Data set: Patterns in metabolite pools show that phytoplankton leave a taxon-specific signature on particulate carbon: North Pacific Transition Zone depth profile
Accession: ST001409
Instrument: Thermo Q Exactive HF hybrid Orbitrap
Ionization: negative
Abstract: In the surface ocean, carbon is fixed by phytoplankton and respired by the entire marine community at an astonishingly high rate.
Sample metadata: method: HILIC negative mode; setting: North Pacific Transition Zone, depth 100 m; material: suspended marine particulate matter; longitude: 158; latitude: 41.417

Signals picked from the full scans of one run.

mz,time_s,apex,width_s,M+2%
130.889,598,4.7e4,4,-
61.009,601,7.2e4,7,-
85.028,601,4.9e4,10,-
68.013,602,1.2e5,5,-
125.035,602,3.8e4,9,-
107.035,603,4.5e5,5,-
134.035,603,1.5e5,9,-
133.051,603,1.1e5,13,-
118.040,603,8.9e4,13,-
159.067,603,8.6e4,15,-
163.062,603,8.5e4,11,-
147.067,603,7.3e4,9,-
65.997,603,7.1e4,11,-
150.067,603,7.0e4,5,-
122.035,603,6.9e4,17,-
121.051,603,6.8e4,17,-
137.035,603,6.0e4,11,-
96.951,603,5.5e4,52,-
172.062,603,5.3e4,10,-
91.039,603,3.8e4,9,-
227.563,604,8.2e4,26,-
60.982,605,2.9e5,5,-
161.046,605,4.4e4,8,-
108.901,605,3.7e4,10,-
147.029,606,3.7e4,18,-
233.155,608,4.5e4,5,-
98.973,609,3.6e5,67,-
96.921,609,1.1e5,9,-
187.097,609,6.8e4,9,-
97.215,609,5.8e4,41,-
93.009,609,5.5e4,10,-
123.055,609,4.2e4,11,-
60.870,610,1.9e5,7,-
111.019,610,4.2e4,15,-
172.028,610,4.0e4,16,-
80.964,611,2.4e5,15,-
128.035,611,3.8e4,26,-
74.961,612,5.0e4,10,-
61.027,613,9.2e4,12,-
60.983,614,2.5e5,15,-
155.001,614,2.3e5,13,-
194.804,615,1.2e5,56,-
226.055,615,3.1e4,9,-
257.940,616,4.3e4,24,-
82.029,616,3.5e4,16,-
99.969,617,1.9e5,64,-
198.061,617,4.2e4,20,-
304.016,617,3.3e4,11,-
144.991,617,2.8e4,8,-
87.972,618,3.8e5,9,-
100.970,618,1.3e5,54,-
61.017,618,6.2e4,9,-
94.994,618,3.2e4,8,-
244.083,619,5.1e4,10,-
60.870,620,1.2e5,15,-
112.998,620,7.1e4,58,-
108.901,620,3.4e4,32,-
128.900,621,7.0e4,35,-
96.986,621,5.5e4,51,-
61.004,621,3.5e4,6,-
61.001,622,2.2e5,13,-
197.068,622,7.8e4,13,-
137.940,622,4.2e4,35,-
78.958,622,3.5e4,7,-
217.049,623,1.2e5,23,-
184.007,623,7.7e4,12,-
289.070,623,3.2e4,9,-
61.006,623,2.9e4,5,-
94.924,624,4.8e5,30,-
186.078,624,6.0e4,8,-
107.024,624,5.4e4,17,-
219.046,624,3.8e4,12,-
175.062,624,3.6e4,6,-
116.024,624,3.3e4,7,-
65.013,625,6.5e4,6,-
137.035,625,3.8e4,7,-
179.035,625,3.6e4,10,-
105.045,625,3.3e4,6,-
125.899,626,1.0e5,10,-
215.056,626,2.2e4,11,-
160.896,627,2.9e4,26,-
82.971,628,1.4e5,68,-
96.921,628,8.7e4,28,-
200.932,628,2.6e4,24,-
198.934,629,2.2e4,23,-
96.723,630,3.2e4,13,-
126.903,631,1.2e5,44,-
95.985,631,3.2e4,25,-
113.023,631,2.9e4,18,-
82.040,631,2.3e4,9,-
80.974,631,3.2e5,38,-
162.893,631,3.8e4,28,-
139.006,631,2.2e4,18,-
131.998,634,2.7e4,13,-
123.948,635,4.5e5,13,-
291.210,635,3.0e4,44,-
129.055,635,2.6e4,19,-
60.957,636,2.0e4,9,-
110.024,636,1.6e4,8,-
60.983,637,6.5e4,6,-
114.019,637,2.0e4,11,-
96.959,638,1.8e5,16,-
521.985,638,2.4e4,18,-
82.029,638,1.8e4,9,-
60.870,639,5.4e4,5,-
96.724,639,3.0e4,9,-
162.982,639,1.5e4,12,-
66.009,640,4.2e4,8,-
186.078,640,2.6e4,7,-
111.019,640,1.9e4,9,-
125.899,641,2.6e5,19,-
278.477,641,3.7e4,10,-
150.001,641,2.8e4,17,-
95.024,641,2.5e4,11,-
97.019,641,2.5e4,10,-
158.911,641,1.8e4,7,-
61.017,642,3.8e4,8,-
307.974,643,6.9e4,35,-
468.982,643,4.8e4,33,-
94.994,643,3.4e4,19,-
130.992,643,1.5e4,10,-
127.897,643,9.6e4,18,-
244.986,643,2.5e4,12,-
731.338,643,2.4e4,5,-
160.911,643,2.2e4,14,-
512.998,644,2.2e4,10,-
178.949,645,1.5e5,22,-
458.997,645,1.2e5,30,-
650.500,645,4.0e4,19,-
707.496,645,1.5e4,9,-
466.984,646,1.8e5,29,-
231.953,646,6.6e4,23,-
754.508,646,3.2e4,12,-
547.488,646,2.4e4,20,-
817.677,646,2.2e4,17,-
321.239,646,2.1e4,8,-
679.997,646,2.0e4,6,-
129.018,646,1.9e4,5,-
626.494,646,1.6e4,6,-
129.940,647,2.9e4,31,-
652.496,647,2.6e4,16,-
235.947,647,1.5e4,13,-
460.994,648,4.2e5,30,-
80.974,648,2.5e5,9,-
180.946,648,8.0e4,23,-
229.956,648,4.5e4,34,-
233.950,648,4.1e4,36,-
194.976,648,3.6e4,29,-
706.498,648,3.0e4,13,-
490.990,648,2.6e4,18,-
597.996,648,2.3e4,8,-
182.943,648,1.8e4,19,-
299.986,649,4.5e5,30,-
623.998,649,2.3e5,11,-
596.498,649,2.2e5,13,-
622.999,649,2.0e5,12,-
332.479,649,1.9e5,23,-
598.494,649,1.8e5,10,-
543.494,649,1.4e5,14,-
302.982,649,1.4e5,23,-
625.994,649,1.2e5,13,-
599.493,649,1.1e5,11,-
514.995,649,1.1e5,21,-
438.486,649,1.1e5,23,-
600.491,649,7.8e4,8,-
541.497,649,6.7e4,18,-
677.998,649,6.5e4,13,-
493.486,649,6.2e4,22,-
786.003,649,5.8e4,21,-
572.991,649,5.4e4,25,-
756.506,649,5.4e4,9,-
703.502,649,5.4e4,15,-
593.502,649,5.0e4,7,-
759.502,649,4.6e4,7,-
755.507,649,4.6e4,13,-
702.504,649,4.2e4,23,-
357.483,649,2.9e4,16,-
511.999,649,2.7e4,27,-
625.495,649,2.6e4,6,-
700.507,649,2.3e4,7,-
628.990,649,2.2e4,7,-
72.930,649,1.7e4,18,-
331.481,650,4.1e5,23,-
597.496,650,2.2e5,14,-
595.499,650,1.9e5,8,-
622.001,650,1.6e5,11,-
542.496,650,1.0e5,23,-
570.995,650,9.1e4,15,-
405.993,650,7.5e4,23,-
567.998,650,7.4e4,7,-
545.491,650,7.2e4,22,-
115.003,650,6.9e4,4,-
841.335,650,5.6e4,11,-
620.003,650,4.2e4,6,-
648.502,650,3.3e4,12,-
114.925,650,1.3e4,6,-
838.008,651,3.5e5,14,-
783.008,651,1.4e5,17,-
333.478,651,6.9e4,19,-
304.978,651,6.7e4,17,-
